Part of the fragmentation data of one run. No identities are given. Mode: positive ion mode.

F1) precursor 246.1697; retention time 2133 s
m/z,intensité [%]
42.907,7.6
55.063,30.7
56.994,10.9
66.880,14.9
68.990,48.0
72.966,16.3
81.065,11.8
84.019,11.7
85.016,8.8
95.012,14.8
97.083,12.2
97.987,9.4
99.086,13.8
100.999,11.4
105.072,6.4
110.098,6.5
111.063,21.7
113.952,8.2
115.105,100.0
119.103,7.4
127.102,6.8
128.962,22.4
131.857,7.7
142.051,11.6
147.022,9.5
161.950,25.8
175.043,10.4
183.041,7.8
183.950,6.2
189.802,13.0
201.784,6.6
202.854,8.6
204.041,9.0
211.152,16.6
217.934,12.2
229.097,14.5

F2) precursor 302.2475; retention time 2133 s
m/z,intensité [%]
54.896,7.6
56.932,12.7
68.984,4.3
71.055,6.4
80.927,4.9
83.019,5.0
91.004,3.3
95.108,3.3
99.011,100.0
102.040,19.6
105.062,6.3
123.092,5.7
125.114,3.2
141.178,9.8
147.135,3.1
151.100,4.6
159.940,4.0
163.014,8.3
173.032,3.7
188.168,5.4
203.184,3.2
213.164,16.2
249.003,5.6
260.110,3.5
284.076,4.3

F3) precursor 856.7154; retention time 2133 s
m/z,intensité [%]
86.085,7.8
146.963,3.9
184.051,100.0
673.494,18.7
773.692,8.2
797.522,5.1

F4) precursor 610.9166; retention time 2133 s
m/z,intensité [%]
73.041,14.5
94.999,5.9
148.942,11.9
220.904,12.1
222.035,18.7
239.092,18.5
240.020,9.7
285.040,14.7
299.159,33.0
300.099,11.9
313.287,12.2
346.334,7.5
355.034,83.9
356.074,100.0
356.716,5.8
373.254,8.3
378.436,15.6
384.738,35.8
399.827,7.6
401.255,5.9
402.245,5.6
416.007,5.4
419.142,10.6
419.651,5.8
426.739,16.3
441.809,10.6
468.733,22.2
469.059,20.8
484.324,8.0
490.074,6.8
505.019,5.8
510.769,16.9
511.138,17.7
514.918,27.9
542.867,18.6
592.568,5.6

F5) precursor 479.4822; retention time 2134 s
m/z,intensité [%]
69.085,16.9
72.959,11.8
81.093,11.9
83.111,19.0
85.071,11.4
88.047,26.4
95.058,24.6
97.000,12.7
109.131,17.2
111.146,12.8
123.066,14.0
142.104,100.0
149.118,36.5
150.060,12.3
167.194,19.4
168.011,13.1
219.199,12.4
221.063,13.5
222.900,11.8
225.891,18.9
226.998,18.1
239.960,20.8
241.172,14.4
242.020,12.8
247.212,13.8
284.815,13.9
298.000,13.5
298.918,12.7
300.101,18.5
301.104,17.9
301.972,25.3
354.022,17.5
354.967,13.9
367.954,18.3
372.131,22.4
461.226,16.6

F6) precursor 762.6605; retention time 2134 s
m/z,intensité [%]
86.088,4.3
183.997,100.0
185.046,23.1
186.100,10.2
762.668,9.9

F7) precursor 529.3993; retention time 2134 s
m/z,intensité [%]
101.021,3.9
102.136,15.8
104.123,63.3
105.092,16.1
110.957,3.1
123.140,3.3
127.039,7.5
146.073,3.9
184.023,100.0
185.044,17.4
202.211,3.7
369.283,35.1
476.862,3.4
485.238,4.1
511.976,3.2
512.468,18.1
513.306,4.6

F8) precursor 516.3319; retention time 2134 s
m/z,intensité [%]
70.912,5.3
83.118,5.6
85.023,42.6
88.075,26.7
88.991,5.6
90.027,13.4
95.111,12.6
100.084,5.9
118.136,5.9
119.127,100.0
121.105,13.1
127.026,17.9
133.005,8.3
135.051,25.5
145.152,6.0
184.231,13.6
191.044,16.0
202.012,5.5
203.041,7.1
225.183,8.6
242.862,6.0
318.947,12.5
325.386,8.1
327.221,42.4
347.893,6.1
355.281,90.1
356.166,8.2
403.196,6.2
415.071,13.3
422.208,6.8
431.746,5.5
460.494,10.7
474.219,5.8
481.418,9.1
498.412,13.0
499.428,8.8

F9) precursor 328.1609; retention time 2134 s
m/z,intensité [%]
56.920,8.4
58.004,4.0
69.078,4.0
70.983,4.0
72.990,12.0
73.937,3.3
83.117,3.7
85.048,4.4
90.955,6.3
98.970,17.1
142.144,3.1
153.081,8.3
153.955,3.3
216.135,3.1
221.025,53.7
225.035,28.1
227.107,8.6
228.014,3.0
234.104,10.2
238.171,4.6
239.023,100.0
252.159,8.6
256.846,3.3
311.042,4.6

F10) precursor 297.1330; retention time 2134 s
m/z,intensité [%]
54.912,44.1
56.973,41.2
68.990,40.9
70.969,11.0
72.956,30.2
79.034,6.5
81.083,32.5
83.053,17.8
85.063,15.3
91.036,24.3
95.046,11.0
97.026,14.1
107.043,5.0
109.045,8.9
111.056,10.4
121.020,17.4
123.115,7.8
125.153,6.7
133.064,12.7
134.937,7.7
138.967,17.1
143.130,5.2
148.984,4.9
152.985,5.9
173.162,5.0
181.161,11.6
199.104,10.9
225.102,34.1
226.004,18.3
227.009,100.0
228.955,13.8
255.073,7.2
264.841,5.2
279.226,11.2
280.982,19.6
283.017,33.6

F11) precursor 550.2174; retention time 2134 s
m/z,intensité [%]
167.103,3.5
221.007,4.1
222.053,7.5
225.037,3.8
238.999,9.9
240.004,9.9
241.087,8.2
295.096,3.5
296.004,3.3
299.943,3.4
301.105,3.1
355.918,3.9
356.676,31.7
372.235,9.0
383.793,4.7
384.810,100.0
426.775,61.1
468.854,36.6
497.329,7.3
510.830,17.2

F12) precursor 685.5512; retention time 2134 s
m/z,intensité [%]
71.039,3.7
81.054,3.2
91.083,5.6
95.023,12.0
123.143,6.1
149.016,5.4
184.075,5.9
286.127,5.6
341.304,3.3
354.950,6.2
356.080,5.1
359.113,9.0
360.021,5.9
379.209,3.3
383.370,17.2
384.372,25.8
411.377,19.1
412.364,35.0
421.039,3.5
428.982,4.5
430.059,9.3
467.420,3.0
570.584,100.0
580.555,13.9
621.839,4.0

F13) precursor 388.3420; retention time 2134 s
m/z,intensité [%]
56.949,14.4
71.042,12.5
72.951,4.5
74.019,4.8
83.061,3.6
91.091,5.0
94.909,5.0
101.049,26.0
111.070,66.7
129.037,100.0
147.022,47.3
149.065,7.0
225.982,5.1
227.121,8.3
227.885,11.1
240.850,7.4
242.040,5.4
259.016,4.4
282.242,3.4
285.080,14.3
355.008,13.6
371.133,3.1

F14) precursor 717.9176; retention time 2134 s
m/z,intensité [%]
184.113,73.4
358.746,15.1
359.055,13.7
384.674,25.5
385.708,16.5
386.734,33.7
400.789,28.4
401.684,17.0
402.022,12.3
427.740,37.0
428.741,69.8
429.178,12.9
442.829,21.3
443.861,35.4
468.934,12.2
469.749,17.6
470.698,60.4
471.052,31.9
485.740,42.9
495.717,23.5
497.885,23.1
498.884,15.6
512.879,100.0
516.885,31.0
523.698,31.1
524.199,26.4
539.234,12.5
543.828,15.6
544.928,33.2
565.936,37.2
566.872,17.6
580.840,61.9
581.190,12.4
593.993,25.8
607.967,54.4
700.763,12.1

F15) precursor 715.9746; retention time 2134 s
m/z,intensité [%]
356.766,30.2
358.036,20.6
372.806,12.1
385.682,67.8
399.809,28.8
400.816,33.7
401.819,22.4
411.854,14.6
426.816,47.1
427.744,88.2
441.911,20.3
442.938,30.3
468.770,26.1
469.159,12.8
469.860,95.0
483.693,15.5
484.709,17.6
485.180,26.4
508.583,17.1
510.833,14.8
511.925,100.0
514.816,13.2
515.579,26.8
516.001,32.2
522.850,40.0
537.790,14.1
543.945,60.7
550.819,12.8
551.738,17.8
564.921,33.5
565.948,35.1
579.943,79.0
592.902,12.8
593.225,20.5
593.719,13.5
607.096,70.0

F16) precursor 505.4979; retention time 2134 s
m/z,intensité [%]
69.001,47.7
71.064,31.5
72.961,9.5
81.055,40.0
82.984,64.7
85.016,25.3
95.063,30.8
109.063,56.7
111.100,56.8
121.117,33.4
122.993,9.5
125.016,23.1
135.075,46.3
137.109,11.7
139.096,29.7
142.899,15.6
144.990,11.1
149.024,15.6
152.908,11.0
157.089,11.0
167.177,11.2
191.147,100.0
209.222,92.6
219.170,14.2
223.029,9.4
227.056,15.8
237.180,10.4
242.215,9.0
354.804,10.8
361.321,11.0
371.094,18.8
431.320,9.8
454.289,10.0
469.207,9.3
470.089,13.0
487.387,17.3

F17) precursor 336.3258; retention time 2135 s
m/z,intensité [%]
57.056,66.0
57.986,17.3
69.020,44.0
80.976,76.4
83.045,78.2
85.081,54.3
88.099,17.3
89.047,71.4
95.063,82.9
96.963,58.7
99.136,24.1
109.109,45.5
123.090,100.0
131.095,19.5
149.020,92.3
150.117,36.0
151.096,35.8
156.203,20.6
161.043,33.8
165.894,16.3
171.111,30.1
174.995,25.9
179.126,35.7
185.051,24.0
192.819,17.3
234.100,25.0
246.032,19.4
252.023,29.1
258.845,30.6
273.087,21.4
275.964,32.7
283.302,28.3
292.289,16.3
301.184,78.1
318.344,27.7
319.146,33.4

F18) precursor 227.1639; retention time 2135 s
m/z,intensité [%]
55.037,100.0
57.035,4.1
69.049,3.5
73.011,18.6
83.107,45.1
95.123,3.1
100.118,4.8
209.035,3.3

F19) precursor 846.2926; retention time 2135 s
m/z,intensité [%]
72.907,10.9
73.982,4.3
86.108,5.5
148.995,9.0
150.888,4.5
167.020,27.6
184.043,100.0
196.856,5.4
221.172,47.1
222.007,6.8
222.975,17.0
224.046,7.6
225.068,53.2
225.894,16.5
227.003,30.1
239.047,60.0
240.070,22.5
241.201,11.7
295.064,19.5
296.006,8.9
299.009,34.6
300.011,5.0
301.094,13.8
354.958,6.8
356.905,6.2
369.269,15.4
370.049,4.9
371.081,6.9
465.167,6.0
500.351,5.5
597.375,5.0
665.383,5.5
665.704,4.6
780.660,5.2
783.781,5.1
789.533,13.7

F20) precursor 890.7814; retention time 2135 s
m/z,intensité [%]
81.027,30.2
91.083,21.3
94.984,25.0
133.111,12.6
147.003,22.1
183.976,25.4
260.044,15.6
278.232,13.5
298.186,12.3
305.980,15.7
313.121,16.1
339.201,18.3
503.344,15.7
507.490,13.4
516.012,12.5
571.437,14.5
573.520,52.8
575.470,39.7
577.644,17.0
591.662,13.2
593.440,24.3
595.524,15.5
597.541,33.3
601.468,100.0
602.050,19.3
609.188,12.7
617.991,21.8
621.536,36.6
622.527,60.2
649.371,15.3
649.696,13.2
717.427,12.7
746.605,43.4
805.535,54.9
844.476,12.4
855.866,25.9

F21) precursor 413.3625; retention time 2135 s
m/z,intensité [%]
57.006,28.4
58.011,7.1
71.012,18.4
81.025,22.5
82.946,15.5
85.062,28.4
86.914,9.4
95.066,9.6
101.024,37.2
109.086,8.0
110.993,42.7
123.122,7.8
124.984,9.8
129.005,33.2
139.163,23.7
170.921,18.3
189.031,23.3
196.110,7.8
202.077,16.7
203.087,14.4
213.106,8.7
216.818,10.0
221.102,7.0
229.749,9.1
230.888,10.3
246.956,6.9
255.050,8.1
283.335,13.2
299.192,9.1
301.286,100.0
311.093,7.2
324.981,8.7
353.279,9.0
355.969,16.2
358.038,24.9
385.758,9.8

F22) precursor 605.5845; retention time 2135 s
m/z,intensité [%]
67.010,3.0
68.989,4.2
71.019,8.3
81.093,9.3
83.063,6.1
85.100,7.2
95.116,10.2
97.093,5.0
111.123,4.8
120.971,4.4
123.052,8.0
125.012,3.5
149.160,3.1
225.193,7.7
254.238,5.8
264.204,9.5
265.142,13.4
272.275,7.9
299.281,91.2
300.165,3.4
345.955,3.1
346.403,100.0
564.029,4.8
570.650,74.1
587.642,5.9

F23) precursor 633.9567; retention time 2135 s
m/z,intensité [%]
252.237,9.1
253.291,6.4
264.313,100.0
265.255,85.5
282.235,12.6
283.264,13.2
355.733,6.7
368.434,3.2
369.367,4.2
383.717,15.4
384.880,5.0
398.807,4.1
425.883,14.2
426.864,3.3
440.764,6.8
441.786,4.3
467.760,4.9
468.116,6.7
468.799,3.3
482.943,7.5
483.765,3.7
509.847,16.5
524.682,3.8
525.060,6.1
551.962,15.9
615.605,5.7

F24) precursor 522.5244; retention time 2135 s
m/z,intensité [%]
57.029,3.2
68.999,7.4
83.039,7.6
86.042,3.8
95.103,4.9
97.121,9.0
104.101,60.3
111.140,5.2
125.003,3.5
135.017,3.9
143.044,3.4
149.128,3.7
153.055,3.3
184.029,100.0
185.078,5.0
191.235,14.2
209.164,20.1
216.169,3.4
219.190,3.5
227.216,6.3
237.225,4.7
258.044,3.4
339.334,3.2
396.722,5.2
504.381,20.7

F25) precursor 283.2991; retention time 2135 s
m/z,intensité [%]
54.951,10.7
142.035,100.0

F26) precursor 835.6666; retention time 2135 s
m/z,intensité [%]
85.999,9.3
146.920,4.5
184.017,100.0
185.027,14.5
652.635,46.7
776.678,28.1

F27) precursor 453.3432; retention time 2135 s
m/z,intensité [%]
70.087,3.3
83.096,10.3
85.056,7.1
86.890,4.6
94.961,5.6
96.999,6.8
113.045,6.3
134.986,3.4
179.132,5.1
182.193,3.8
187.048,5.4
209.125,13.6
210.141,30.6
226.204,11.2
227.005,7.4
227.925,3.2
229.002,8.7
243.053,3.5
267.734,5.2
276.766,9.2
284.202,4.5
295.048,3.3
298.853,4.4
307.130,4.7
318.989,3.6
326.254,10.7
327.065,5.3
336.341,27.7
336.895,8.2
372.165,5.8
379.313,8.0
389.015,4.3
407.230,6.7
417.177,6.4
435.046,5.9
435.425,100.0

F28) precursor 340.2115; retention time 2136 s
m/z,intensité [%]
56.966,100.0
58.965,22.0
68.953,31.7
81.006,14.5
83.020,45.1
95.082,27.3
95.908,14.2
98.077,13.9
109.100,20.7
110.139,19.2
111.049,27.1
113.021,13.0
121.004,25.6
122.999,18.6
126.114,13.9
128.069,23.7
135.176,20.2
147.026,18.8
149.077,14.1
161.061,13.7
165.042,59.7
182.072,31.8
209.061,15.1
210.189,61.9
213.088,91.7
221.131,31.7
227.095,61.4
249.305,26.2
267.117,20.6
267.729,15.1
277.233,21.5
282.965,18.0
284.196,26.9
294.974,16.3
323.138,19.4
326.268,24.7

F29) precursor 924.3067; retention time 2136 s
m/z,intensité [%]
73.969,16.9
86.035,15.2
146.896,14.8
148.911,39.1
150.872,11.3
167.056,40.6
221.009,37.5
222.127,37.6
223.068,36.9
224.989,100.0
226.029,18.9
227.016,71.4
227.762,16.8
239.035,78.8
240.118,49.4
240.856,45.3
280.952,20.1
295.104,31.2
296.198,28.1
297.202,47.8
298.043,21.6
299.047,72.4
300.703,15.0
301.129,17.2
301.853,11.9
305.914,12.5
312.973,11.8
355.085,30.5
359.010,26.8
370.122,12.0
370.861,17.3
371.320,16.1
373.171,14.2
385.102,12.5
672.501,13.5
723.596,11.2

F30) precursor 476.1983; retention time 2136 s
m/z,intensité [%]
57.030,11.3
68.935,10.5
70.983,17.3
80.977,14.4
88.071,20.9
109.110,15.1
111.062,19.1
115.033,10.4
123.085,16.8
142.016,100.0
149.041,29.9
150.972,16.2
166.823,15.3
202.083,14.7
222.067,23.1
223.186,24.1
225.099,18.7
226.201,13.2
227.091,39.3
227.982,10.9
239.082,17.3
240.256,27.8
241.090,27.9
241.944,14.5
282.949,14.2
295.944,22.4
297.098,19.7
297.933,13.9
299.190,15.7
301.276,23.7
302.149,22.2
356.216,14.4
371.116,13.9
371.918,34.4
372.233,27.4
461.441,11.1

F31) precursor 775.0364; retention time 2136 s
m/z,intensité [%]
184.151,10.8
225.035,4.2
238.958,3.3
315.353,100.0
355.835,6.2
383.734,9.6
395.736,3.2
399.737,4.4
424.743,4.3
425.819,7.1
467.853,7.5
482.908,6.8
509.904,17.3
513.807,6.7
541.791,13.6
551.925,3.4
577.933,9.5
590.947,4.6
604.919,3.2
605.294,3.3
714.891,11.9

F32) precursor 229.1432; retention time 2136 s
m/z,intensité [%]
54.955,11.8
56.967,6.8
66.905,3.1
69.075,23.4
70.941,3.9
72.979,3.7
81.094,4.3
83.056,9.7
88.072,11.0
95.092,11.0
100.119,100.0
105.034,7.2
108.007,16.5
109.103,5.2
114.058,10.6
115.063,10.6
141.992,3.0
145.046,3.4
150.914,9.2
159.058,3.4
171.125,3.1
187.124,3.0
211.244,4.3

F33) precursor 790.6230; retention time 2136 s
m/z,intensité [%]
86.078,4.4
184.009,100.0
185.011,23.1
186.193,10.0
731.521,4.8

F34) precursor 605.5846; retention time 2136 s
m/z,intensité [%]
66.965,3.1
68.996,4.9
70.996,7.6
81.028,6.5
83.000,12.6
109.024,6.5
121.110,5.3
123.070,8.4
125.063,5.4
137.052,3.1
169.083,3.1
206.951,4.6
225.158,4.3
254.058,5.2
255.317,3.2
263.968,4.9
266.209,14.6
268.241,3.5
283.169,4.6
297.252,3.0
299.315,64.6
340.361,3.9
346.288,72.6
346.973,3.0
347.332,80.2
349.322,4.1
425.699,3.6
456.470,4.3
481.126,3.1
500.907,3.9
564.876,5.5
571.571,100.0
572.135,6.6
588.358,7.1
588.845,6.3
589.615,4.9

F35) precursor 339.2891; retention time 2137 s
m/z,intensité [%]
55.019,34.3
56.916,75.4
57.955,13.1
66.961,18.6
69.016,100.0
70.021,16.8
71.026,59.3
72.006,15.0
80.998,48.3
83.105,99.7
84.058,25.1
85.038,28.9
86.032,13.7
93.117,18.1
95.092,67.4
96.082,18.8
97.087,94.9
98.059,33.6
100.013,14.3
107.084,18.5
109.112,53.1
111.077,56.4
112.092,20.6
114.039,14.0
121.049,29.8
123.034,23.7
125.111,27.5
126.166,17.6
128.106,17.9
135.136,38.2
136.136,15.0
139.025,18.3
150.106,18.5
163.124,24.7
283.274,44.9
322.325,43.0

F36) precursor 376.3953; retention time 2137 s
m/z,intensité [%]
66.986,12.5
71.017,33.0
73.084,11.3
73.921,17.7
80.999,45.8
97.042,26.4
99.066,18.1
103.128,14.3
105.138,20.1
107.076,12.9
109.098,67.0
111.100,17.6
119.016,15.5
123.022,26.0
133.080,11.8
135.068,40.2
137.124,23.7
147.130,87.3
148.967,14.4
161.083,75.2
169.213,20.6
171.109,33.3
175.006,20.8
189.230,27.9
201.061,16.9
213.110,14.7
243.188,36.4
254.289,25.5
266.128,20.4
267.305,11.5
284.258,13.5
285.205,13.5
314.338,12.0
317.174,11.5
335.825,12.9
341.198,100.0

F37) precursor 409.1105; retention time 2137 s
m/z,intensité [%]
57.011,21.3
67.024,7.8
68.976,20.5
70.969,11.9
80.998,13.3
83.109,11.5
95.087,19.8
97.089,13.2
100.928,8.8
106.982,5.4
109.117,12.4
111.059,6.1
121.115,8.9
123.135,7.9
172.829,7.8
179.132,5.2
194.819,7.8
197.200,9.8
202.017,8.5
228.934,100.0
243.845,5.0
247.022,11.0
250.211,6.9
259.286,6.0
271.005,57.7
279.094,6.2
289.179,8.9
293.359,4.9
331.105,5.0
352.841,12.2
356.862,10.5
367.103,4.9
382.755,13.2
383.385,5.8
390.949,7.5
391.351,6.0

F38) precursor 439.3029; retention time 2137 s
m/z,intensité [%]
56.963,13.4
81.002,3.2
95.020,5.6
109.027,3.5
327.107,97.8
345.081,4.8
379.285,14.4
383.137,100.0
421.127,3.8
421.452,3.1

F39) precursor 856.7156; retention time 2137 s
m/z,intensité [%]
125.067,4.0
147.037,3.0
184.025,100.0
185.039,10.4
504.580,4.1
674.453,11.8
774.676,5.9

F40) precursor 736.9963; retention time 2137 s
m/z,intensité [%]
70.899,15.7
95.123,24.0
113.097,15.8
163.138,15.2
185.169,16.7
185.873,14.6
228.948,43.1
285.086,15.1
384.666,36.8
399.960,14.9
402.063,18.2
415.888,15.0
425.985,20.2
426.737,59.9
427.143,15.2
435.719,14.8
437.445,31.8
441.104,15.7
449.407,15.1
453.979,17.6
465.332,31.9
468.776,44.6
471.098,27.6
482.986,22.3
483.708,31.5
510.936,32.6
516.807,17.7
525.993,44.2
538.811,17.0
552.741,80.5
553.166,16.6
577.955,17.7
585.236,15.9
616.904,19.4
619.796,45.4
658.959,100.0

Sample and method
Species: Homo sapiens
MS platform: Orbitrap Eclipse
Method: MS/MS in quadrupole linear ion trap
Material: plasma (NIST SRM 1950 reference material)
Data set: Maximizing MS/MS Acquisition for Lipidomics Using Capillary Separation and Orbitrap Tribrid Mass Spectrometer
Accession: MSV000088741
